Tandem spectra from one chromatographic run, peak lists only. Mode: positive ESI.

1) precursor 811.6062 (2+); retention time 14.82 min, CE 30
strong (>30%): 184.0731
medium (5-30%): 822.6021 639.5308
weak (<5%): 763.5259 823.5958 504.3408 800.6187 185.0769 617.5511 640.5383 764.5280

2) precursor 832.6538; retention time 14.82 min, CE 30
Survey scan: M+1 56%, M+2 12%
strong (>30%): 184.0732
medium (5-30%): 774.5941
weak (<5%): 100.0942 333.0850 220.2278 168.9905 394.7671

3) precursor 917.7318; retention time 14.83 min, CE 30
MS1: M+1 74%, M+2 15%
strong (>30%): 184.0730
medium (5-30%): 301.0132 504.3468 300.0141
weak (<5%): 518.3594 505.3527 310.7070 852.5206 263.0558 588.2155

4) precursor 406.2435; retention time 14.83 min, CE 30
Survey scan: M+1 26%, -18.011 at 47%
strong (>30%): 97.0641 163.2555 170.6024 97.2680 92.5484 88.1125

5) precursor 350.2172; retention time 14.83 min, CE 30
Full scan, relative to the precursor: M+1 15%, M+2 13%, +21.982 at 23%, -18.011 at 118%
strong (>30%): 87.7901 113.0869 50.0992 76.7646 188.4049 63.1372 94.5920

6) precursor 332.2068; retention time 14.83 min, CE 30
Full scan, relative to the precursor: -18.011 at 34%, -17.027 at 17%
strong (>30%): 99.0438 262.7601 257.2082 88.1125

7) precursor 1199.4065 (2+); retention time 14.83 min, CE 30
strong (>30%): 184.0742 2148.0657 952.3903 336.1772

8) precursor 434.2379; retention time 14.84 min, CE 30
strong (>30%): 88.1126 97.1009 54.9093 72.0788 127.0672

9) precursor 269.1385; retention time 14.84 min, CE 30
strong (>30%): 55.6907 222.8078 111.4867 165.0923 253.4378 53.0254

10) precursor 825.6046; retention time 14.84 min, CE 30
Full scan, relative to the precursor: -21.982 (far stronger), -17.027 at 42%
strong (>30%): 184.0730
medium (5-30%): 146.9817 642.5419 766.5366 641.5350 620.5645
weak (<5%): 825.5948 640.5436 148.9855 139.9197 243.8076

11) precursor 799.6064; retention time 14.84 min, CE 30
strong (>30%): 184.0733
weak (<5%): 86.0963

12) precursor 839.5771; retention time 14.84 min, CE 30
strong (>30%): 184.0731
medium (5-30%): 185.0773 162.9561
weak (<5%): 184.0523 125.0001 780.4987 839.5790 770.5853

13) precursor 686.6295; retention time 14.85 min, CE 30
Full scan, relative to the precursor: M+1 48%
strong (>30%): 242.8290 107.5459 164.6283 187.5823 184.4514 103.4231 90.3012

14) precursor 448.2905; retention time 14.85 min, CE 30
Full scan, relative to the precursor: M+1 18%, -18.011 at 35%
strong (>30%): 88.1122 59.0604
medium (5-30%): 113.0595 123.0813

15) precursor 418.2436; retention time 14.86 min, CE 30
strong (>30%): 88.1118 59.9157 96.8873 150.9217

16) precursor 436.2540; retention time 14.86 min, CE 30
strong (>30%): 149.0230
medium (5-30%): 167.0339 71.0851 53.0126 398.6848

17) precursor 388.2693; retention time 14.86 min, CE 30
strong (>30%): 88.1121
medium (5-30%): 206.5098 95.3374 90.2992

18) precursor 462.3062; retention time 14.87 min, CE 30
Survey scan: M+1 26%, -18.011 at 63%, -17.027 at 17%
strong (>30%): 88.1120 102.1274 115.0045 53.9463 195.1063 168.0914 153.9334

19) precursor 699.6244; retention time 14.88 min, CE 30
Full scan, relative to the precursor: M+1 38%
strong (>30%): 113.0596
medium (5-30%): 173.0813 157.5079 474.3765 94.2149

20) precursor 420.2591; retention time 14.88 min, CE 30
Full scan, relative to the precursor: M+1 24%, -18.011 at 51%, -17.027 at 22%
strong (>30%): 88.1119 59.0604 62.6760 162.5983 57.5676

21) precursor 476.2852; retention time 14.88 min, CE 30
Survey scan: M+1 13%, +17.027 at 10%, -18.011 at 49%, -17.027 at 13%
strong (>30%): 88.1119 320.6515 80.8903 226.0035

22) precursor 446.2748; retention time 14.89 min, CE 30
strong (>30%): 88.1119 167.1835 341.3102
medium (5-30%): 100.8450

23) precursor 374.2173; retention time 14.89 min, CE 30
strong (>30%): 88.1120 207.8394 181.8867 125.9350

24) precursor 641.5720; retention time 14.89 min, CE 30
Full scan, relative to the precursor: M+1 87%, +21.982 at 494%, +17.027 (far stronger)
strong (>30%): 199.2877 79.8733 444.7140 113.0103

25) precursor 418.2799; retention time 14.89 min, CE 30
strong (>30%): 88.1119 50.2016 207.7072 74.0961 235.5415 57.5406 146.3669 70.3376

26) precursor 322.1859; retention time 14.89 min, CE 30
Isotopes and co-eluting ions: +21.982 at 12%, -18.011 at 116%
strong (>30%): 52.9732 56.9049 120.3368 250.6427 98.7046 130.4447 110.5466

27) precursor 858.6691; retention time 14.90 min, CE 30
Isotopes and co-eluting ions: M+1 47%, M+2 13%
strong (>30%): 184.0730
medium (5-30%): 800.6142
weak (<5%): 150.9401 90.9766

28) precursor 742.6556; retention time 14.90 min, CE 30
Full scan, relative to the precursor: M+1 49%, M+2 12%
strong (>30%): 88.1119
weak (<5%): 601.5535 97.1011

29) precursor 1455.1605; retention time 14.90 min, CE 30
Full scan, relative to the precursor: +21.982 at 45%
strong (>30%): 184.0734
medium (5-30%): 180.3893

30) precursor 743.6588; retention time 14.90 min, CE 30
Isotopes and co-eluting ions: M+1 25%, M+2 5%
strong (>30%): 88.1119
medium (5-30%): 603.5345 89.1151
weak (<5%): 602.5571 83.0855 97.1010 95.0857

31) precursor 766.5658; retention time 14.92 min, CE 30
strong (>30%): 626.5600 97.1012 465.2978 665.4550 81.0695 83.0854 363.2928 150.8293 305.3051 548.9152
medium (5-30%): 525.2513

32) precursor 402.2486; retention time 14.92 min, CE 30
strong (>30%): 88.1122 102.1276 55.1429 111.3345 58.2356 50.7556 84.7751 193.8517 204.6167 54.1756

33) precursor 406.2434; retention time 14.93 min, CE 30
strong (>30%): 97.1007 83.0853 88.1121 69.0700 96.0527 397.1413

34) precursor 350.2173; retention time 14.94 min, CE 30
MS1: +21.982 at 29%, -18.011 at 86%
strong (>30%): 186.6926 156.2952 224.4690 274.3907 83.3063 197.3638 84.6788

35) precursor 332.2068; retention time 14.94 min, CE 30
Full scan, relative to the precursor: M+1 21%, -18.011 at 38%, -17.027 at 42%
strong (>30%): 88.1124 55.3340 70.3292 85.1069 70.1749 100.4874

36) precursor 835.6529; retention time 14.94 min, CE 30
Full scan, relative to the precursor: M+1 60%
strong (>30%): 591.5701 102.0548
medium (5-30%): 184.0738 812.8943 247.9317 100.8881

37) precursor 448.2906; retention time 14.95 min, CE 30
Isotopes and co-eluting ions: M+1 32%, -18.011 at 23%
strong (>30%): 88.1116
medium (5-30%): 136.3323 112.0615 56.2825 405.2450 91.8345 219.3156 118.3575

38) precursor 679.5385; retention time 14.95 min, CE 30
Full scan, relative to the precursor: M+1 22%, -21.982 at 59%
strong (>30%): 679.5417 495.2664 607.3950 551.3269 663.4605
medium (5-30%): 88.1119 255.0973

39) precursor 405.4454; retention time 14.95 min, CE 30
strong (>30%): 97.1011 57.0699 83.0852 69.0699 59.0605 71.0857 111.1175 385.3699 125.1318 99.0439 130.0985

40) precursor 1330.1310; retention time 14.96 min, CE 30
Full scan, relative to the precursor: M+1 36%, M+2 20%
strong (>30%): 275.7857 469.7602 473.0654

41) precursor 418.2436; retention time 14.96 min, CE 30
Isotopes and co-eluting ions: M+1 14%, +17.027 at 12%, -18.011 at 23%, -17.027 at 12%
strong (>30%): 88.1124 121.0779 323.2888 121.2139 195.6322 66.1736 90.1817

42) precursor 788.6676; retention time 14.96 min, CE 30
strong (>30%): 184.0732
weak (<5%): 86.0962

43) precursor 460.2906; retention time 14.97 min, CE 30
strong (>30%): 159.0647 383.3161 88.1122 99.0434

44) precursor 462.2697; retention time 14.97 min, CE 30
strong (>30%): 88.1120 102.1278 99.0439 131.1597

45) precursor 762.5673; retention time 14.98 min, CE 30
strong (>30%): 184.0732
weak (<5%): 86.0963

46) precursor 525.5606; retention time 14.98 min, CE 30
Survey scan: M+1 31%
strong (>30%): 133.0860 89.0595 506.5017 59.0601

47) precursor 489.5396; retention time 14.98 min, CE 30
strong (>30%): 97.1011 88.1121 71.0854 83.0856 69.0699 57.0697 59.0604 111.1166 85.1009
medium (5-30%): 74.0963 231.8584 145.1024 66.9910

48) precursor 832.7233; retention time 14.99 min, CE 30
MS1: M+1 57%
strong (>30%): 184.0729 473.7435 158.8290 145.8100

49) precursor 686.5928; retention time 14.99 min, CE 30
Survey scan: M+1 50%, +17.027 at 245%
strong (>30%): 231.7920 391.6128

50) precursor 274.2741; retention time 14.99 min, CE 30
strong (>30%): 274.2738
medium (5-30%): 239.1268 211.1345 111.0806

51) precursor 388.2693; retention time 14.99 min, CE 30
strong (>30%): 88.1121
medium (5-30%): 74.0962 101.2263 69.3997 217.3228 125.1900

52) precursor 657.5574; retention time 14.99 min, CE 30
strong (>30%): 133.0866 89.0597 113.0594 197.9976 91.9616

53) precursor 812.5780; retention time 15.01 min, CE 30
strong (>30%): 184.0730
medium (5-30%): 222.0134
weak (<5%): 120.9663 86.0961 591.5739 629.5628

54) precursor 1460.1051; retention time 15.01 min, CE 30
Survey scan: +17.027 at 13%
strong (>30%): 591.5338 339.2893
medium (5-30%): 184.0732 1288.7177 390.2747

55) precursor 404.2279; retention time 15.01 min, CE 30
strong (>30%): 88.1120 143.8548 70.0784

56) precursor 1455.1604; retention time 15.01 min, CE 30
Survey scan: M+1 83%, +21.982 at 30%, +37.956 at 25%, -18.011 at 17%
strong (>30%): 339.2877 184.0734 1343.4497 174.1473

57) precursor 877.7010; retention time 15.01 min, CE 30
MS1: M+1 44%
strong (>30%): 184.0733 497.5943 498.6863 96.7381

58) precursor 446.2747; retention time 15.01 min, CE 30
strong (>30%): 88.1118 102.1276 59.0604
medium (5-30%): 131.0603

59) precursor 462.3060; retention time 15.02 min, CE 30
strong (>30%): 88.1119 102.1274 59.0602 306.8088 99.0435 377.8568

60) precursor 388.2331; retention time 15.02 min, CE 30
strong (>30%): 88.1119
medium (5-30%): 81.8146 62.4474 138.2719

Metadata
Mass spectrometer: Thermo Orbitrap ID-X Tribrid
Run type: pooled QC
Method: positive mode lipidomics, C18
Sample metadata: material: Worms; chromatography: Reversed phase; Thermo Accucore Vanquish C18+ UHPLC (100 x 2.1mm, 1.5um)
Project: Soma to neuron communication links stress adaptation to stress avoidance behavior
